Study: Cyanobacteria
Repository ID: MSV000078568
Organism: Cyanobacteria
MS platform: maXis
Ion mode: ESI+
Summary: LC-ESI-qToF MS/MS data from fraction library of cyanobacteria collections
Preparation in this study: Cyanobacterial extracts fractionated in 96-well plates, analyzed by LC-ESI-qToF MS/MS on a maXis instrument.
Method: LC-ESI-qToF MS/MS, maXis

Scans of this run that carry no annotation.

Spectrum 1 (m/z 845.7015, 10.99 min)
strong (>30%): 226.951 279.086 733.498 785.592 842.652 786.598 843.652 297.103 280.102 561.347 730.513
medium (5-30%): 622.373 310.213 673.466

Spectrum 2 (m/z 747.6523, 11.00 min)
strong (>30%): 709.382 710.385
medium (5-30%): 711.382
weak (<5%): 693.352 712.380 653.318 694.352 695.350

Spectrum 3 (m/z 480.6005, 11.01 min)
strong (>30%): 216.916 226.952 215.038 242.278 478.546 390.934 200.197 204.077 366.905 174.939 477.282 198.071 477.386 113.021

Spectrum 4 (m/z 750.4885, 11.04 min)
strong (>30%): 709.380 710.383 711.380
medium (5-30%): 712.382 693.348
weak (<5%): 713.387 694.354 695.342 653.311 748.578 696.351

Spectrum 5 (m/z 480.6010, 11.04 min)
strong (>30%): 270.323 106.063 256.300 396.166 406.412 419.345 259.071 418.400 87.958 242.281 438.110 441.295 466.384 402.334

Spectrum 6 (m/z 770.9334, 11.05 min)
strong (>30%): 226.950 498.899 158.961 473.069 362.926 417.016 430.909
medium (5-30%): 566.896 360.949 634.871 499.903 567.885 529.132 401.230

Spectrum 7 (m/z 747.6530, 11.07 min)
strong (>30%): 709.384 710.386
medium (5-30%): 711.384 693.352
weak (<5%): 712.386 694.354 653.321

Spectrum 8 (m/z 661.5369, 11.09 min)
strong (>30%): 349.201 226.952 405.223 350.209 158.961 252.880 362.926
medium (5-30%): 495.266 524.823 659.287 430.919 612.183 231.167 127.149

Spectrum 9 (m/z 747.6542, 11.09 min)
strong (>30%): 709.383 710.386
medium (5-30%): 711.381
weak (<5%): 693.348 712.383 694.350 695.338

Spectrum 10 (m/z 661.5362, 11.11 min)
strong (>30%): 349.196 405.220
medium (5-30%): 226.949 494.577 350.195 659.589 320.860 362.926 313.269 406.226 252.876 125.054 659.430 145.121

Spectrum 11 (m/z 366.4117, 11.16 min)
strong (>30%): 349.345 326.340 331.334 282.312 114.091
medium (5-30%): 228.966 349.743 284.290 350.346 351.360 184.884 125.946 310.292 233.223

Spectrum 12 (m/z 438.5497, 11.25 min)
strong (>30%): 372.360 307.070 371.350 229.910 394.267 254.003 194.062 207.083 217.031 340.138 227.062 240.136 436.261 432.341

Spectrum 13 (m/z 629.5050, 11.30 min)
strong (>30%): 227.009 629.508 184.934 317.249
medium (5-30%): 616.761 221.252 373.298 214.783 165.090 243.232 301.293 318.260 248.799 392.325

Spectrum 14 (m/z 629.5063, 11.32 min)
strong (>30%): 226.949 317.168 362.929 430.912 158.966 627.419 373.200
medium (5-30%): 318.171 537.422 305.175 205.944 535.099 609.954 257.115

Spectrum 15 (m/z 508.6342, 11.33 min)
strong (>30%): 270.317 226.954 256.257 306.902 174.937 254.146 446.293 506.530 505.527 506.564 464.530 429.258 167.157 230.030

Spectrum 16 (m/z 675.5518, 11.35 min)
strong (>30%): 363.296 158.998 672.793 672.659 473.010 615.338 205.060 672.593 133.023 431.017 541.017 360.333 637.602 227.017

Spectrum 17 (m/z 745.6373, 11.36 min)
strong (>30%): 709.551
medium (5-30%): 710.552 227.004 633.592 675.634 693.515 494.678
weak (<5%): 585.375 635.603 709.668 488.099 488.997 653.502 228.046

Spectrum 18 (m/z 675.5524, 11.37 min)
strong (>30%): 363.389 227.063
medium (5-30%): 419.435 672.801 673.823 244.066 624.260 211.170 672.855 201.053 607.463 673.272 473.120 657.781

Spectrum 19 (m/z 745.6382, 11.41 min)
strong (>30%): 709.727
medium (5-30%): 710.728 693.680 675.814 633.743 743.902 676.815 635.755
weak (<5%): 214.260 494.801 677.826 448.405 634.751 200.056

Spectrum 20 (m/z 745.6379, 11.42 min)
strong (>30%): 709.725
medium (5-30%): 710.733 227.059 522.572 521.552 159.039 675.801 184.977 693.692
weak (<5%): 709.319 633.743 676.809 419.353 552.860

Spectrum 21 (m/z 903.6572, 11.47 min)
strong (>30%): 227.060 625.567
medium (5-30%): 771.218 295.078 363.098 499.156 839.263 539.521 703.206 431.123 627.569 159.039 338.914 395.446

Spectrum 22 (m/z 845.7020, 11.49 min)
strong (>30%): 279.220 843.052 785.972 673.792 235.210 844.054 280.223 786.974 207.200 297.239
medium (5-30%): 227.057 734.842 298.244 674.794

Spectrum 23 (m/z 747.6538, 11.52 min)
strong (>30%): 709.721 711.720 710.725
medium (5-30%): 745.915 635.757 693.682 473.129 227.060 523.574
weak (<5%): 633.733 159.040 494.781 521.555 201.043

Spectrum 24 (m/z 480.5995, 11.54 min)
strong (>30%): 227.061 435.011 385.459 175.027 353.066 190.852 441.157 477.552 347.343 252.994 256.996 339.875 478.858 321.337

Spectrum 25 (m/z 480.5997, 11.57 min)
strong (>30%): 227.215 108.022 245.022 409.738 413.478 463.420 447.288 343.020 478.755 243.137 464.741

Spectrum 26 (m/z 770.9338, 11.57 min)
strong (>30%): 227.060 499.139 431.124
medium (5-30%): 363.102 567.161 159.040 635.169 341.367 769.100 703.195 644.844 685.774 498.174 522.852

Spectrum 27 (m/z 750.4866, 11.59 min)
strong (>30%): 709.723 711.724 710.727
medium (5-30%): 712.727 747.936 748.943 713.744
weak (<5%): 746.919 227.061 693.679 655.632 709.477 431.122 636.759

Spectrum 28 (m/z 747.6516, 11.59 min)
strong (>30%): 709.725 710.728
medium (5-30%): 711.724 635.755 745.927 633.739
weak (<5%): 495.805 712.721 743.977 637.782 694.698 693.689 159.041 207.203

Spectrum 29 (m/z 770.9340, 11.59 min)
strong (>30%): 227.059 567.161 499.141 431.124
medium (5-30%): 363.107 703.199 159.040 494.797 522.850 295.078 473.300 263.261 91.020 226.742

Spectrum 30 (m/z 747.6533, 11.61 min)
strong (>30%): 709.555 710.557 711.553
medium (5-30%): 635.606 227.005 745.744
weak (<5%): 635.675 633.617 693.513 710.648 745.003 633.576 694.528 746.014

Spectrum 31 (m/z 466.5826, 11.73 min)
strong (>30%): 401.303 227.006 307.269 463.828 460.110 266.039 102.118 429.271 249.104 159.004 223.122 264.995 464.359

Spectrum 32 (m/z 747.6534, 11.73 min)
strong (>30%): 709.558 710.562 711.560 745.751
medium (5-30%): 693.527 159.003 227.007 635.611 633.590 494.691 609.023 712.560 746.040 521.407

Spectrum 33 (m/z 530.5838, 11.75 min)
strong (>30%): 227.065
medium (5-30%): 363.106 528.809 159.043 208.176 488.733 431.127 229.072 164.000 528.691 228.068 271.124 275.259 407.022

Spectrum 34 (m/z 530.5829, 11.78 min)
strong (>30%): 227.008
medium (5-30%): 159.001 528.639 469.933 528.682 321.179 431.014 278.279 160.006 527.624 419.339 523.986 526.952 139.177

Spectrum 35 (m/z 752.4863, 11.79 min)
strong (>30%): 709.558 711.560 712.565 710.564
medium (5-30%): 159.001 227.005 448.023 749.680 431.013 495.670 694.530 693.525 695.531 750.726

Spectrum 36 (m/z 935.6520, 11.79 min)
strong (>30%): 227.008 503.368 323.194 931.871 499.022 635.035 932.886 504.375 495.690 295.024 933.826
medium (5-30%): 828.759 305.172 431.021

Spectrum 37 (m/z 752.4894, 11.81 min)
strong (>30%): 709.379 711.380 710.382 712.377
medium (5-30%): 226.952 748.569 362.923 693.348 694.357 695.349 521.221 713.375 634.862 697.389

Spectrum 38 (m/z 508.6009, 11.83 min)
strong (>30%): 284.292 256.261 506.567 256.298
medium (5-30%): 146.123 270.280 462.515 323.121 186.186 440.158 285.293 362.929 506.531 364.124

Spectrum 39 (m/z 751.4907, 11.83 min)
strong (>30%): 709.376 710.382 711.381
medium (5-30%): 712.384 226.951 748.574 447.912 466.237 494.568 693.343 751.496 695.347 495.565 575.414

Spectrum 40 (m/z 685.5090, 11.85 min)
strong (>30%): 227.009 158.998 431.020
medium (5-30%): 405.329 247.060 384.253 433.160 448.010 242.994 352.984 228.015 591.973 327.083 571.027

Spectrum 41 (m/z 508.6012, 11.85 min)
strong (>30%): 227.010 506.693 130.154 125.164 144.172 458.868 506.964 334.908 80.089 324.403 506.614 139.112 284.712 137.165

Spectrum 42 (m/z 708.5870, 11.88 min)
strong (>30%): 495.514 663.782 496.513 551.602 664.789 552.600 607.693
medium (5-30%): 439.416 227.064 665.779 363.345 706.979 608.691 553.606

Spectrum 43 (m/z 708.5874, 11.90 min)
strong (>30%): 663.615 495.386 664.619 551.462 496.386
medium (5-30%): 439.309 552.467 227.002 607.538 665.621 497.399 608.542 383.235 440.316

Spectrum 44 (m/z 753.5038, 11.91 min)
strong (>30%): 685.602 711.553 710.557 709.556
medium (5-30%): 712.560 686.605 227.004 687.604 713.550 693.531 750.684 202.008 304.242 681.633

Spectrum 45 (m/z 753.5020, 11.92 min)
strong (>30%): 685.435 709.374 710.381 686.432 711.379
medium (5-30%): 226.951 712.380 430.905 687.439 694.347 227.955 521.871 312.045 692.936

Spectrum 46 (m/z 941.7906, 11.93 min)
strong (>30%): 277.175 226.950 685.427 277.141 362.926
medium (5-30%): 430.914 881.666 158.962 880.642 498.898 634.889 566.881 179.080 361.255

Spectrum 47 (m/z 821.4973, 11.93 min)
strong (>30%): 685.431 686.435
medium (5-30%): 161.108 430.909 158.965 226.949 488.335 199.149 610.468 265.141 364.945 420.874 524.844 163.123

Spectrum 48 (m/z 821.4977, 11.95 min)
strong (>30%): 685.433 686.439 161.105
medium (5-30%): 687.445 688.440 226.949 164.114 163.125 507.375 770.845 430.908 326.878 228.960 175.026

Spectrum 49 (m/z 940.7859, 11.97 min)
strong (>30%): 227.009 277.245 771.045
medium (5-30%): 881.895 833.794 277.210 685.597 703.037 363.014 880.886 279.216 635.042 374.254 278.160

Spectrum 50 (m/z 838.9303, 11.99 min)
strong (>30%): 227.063 567.173
medium (5-30%): 431.127 159.044 703.214 363.105 295.082 279.225 771.228 499.150 635.196 568.187 764.985 432.135

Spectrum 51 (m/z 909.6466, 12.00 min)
strong (>30%): 227.065 631.569 363.107 703.216 159.041 846.036 537.493 538.502 771.235 613.568
medium (5-30%): 635.199 613.557 567.183 431.124

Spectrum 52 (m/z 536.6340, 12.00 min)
strong (>30%): 492.792 534.832 334.117 315.322 193.976 482.765 533.801 534.735 227.064 454.930 299.272 363.991 516.815 337.097

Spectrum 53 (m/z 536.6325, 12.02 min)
strong (>30%): 337.091 534.863 323.320 399.395 533.601 106.140 534.709 201.097 534.110 253.012 519.593 534.824 513.499 472.018

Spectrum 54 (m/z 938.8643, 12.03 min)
strong (>30%): 227.062 363.105 635.187 374.344 277.316 431.121 936.024 828.947 499.148 881.096 159.040 703.228 937.263 285.301

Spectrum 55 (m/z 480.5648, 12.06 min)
strong (>30%): 478.766 244.056 176.037 363.091 295.370 440.535 450.937 372.344 478.927 455.158 476.111 478.553 477.458 346.240

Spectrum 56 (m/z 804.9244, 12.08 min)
strong (>30%): 146.188 227.061
medium (5-30%): 499.134 363.102 567.176 295.086 431.128 771.253 432.140 707.189 499.237 147.194 500.152 769.424

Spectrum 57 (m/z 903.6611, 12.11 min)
strong (>30%): 520.497 227.061 460.454 519.492 606.578 492.491 631.562
medium (5-30%): 461.454 607.585 886.990 521.503 771.226 537.491 515.497

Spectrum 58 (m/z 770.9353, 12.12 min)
strong (>30%): 227.062 499.141 431.124 159.039
medium (5-30%): 363.103 635.192 295.087 228.065 634.852 417.215 569.173 567.161 108.136 243.290

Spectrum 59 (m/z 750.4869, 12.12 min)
strong (>30%): 709.729 711.726 712.732
medium (5-30%): 710.730 685.773 693.678 227.061 694.688 748.206 686.762 599.924 747.210 315.216 636.762

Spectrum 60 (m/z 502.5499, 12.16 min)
strong (>30%): 500.760 227.060
medium (5-30%): 321.021 364.113 423.191 184.986 499.592 228.059 323.018 363.102 437.450 296.093 438.529 290.149
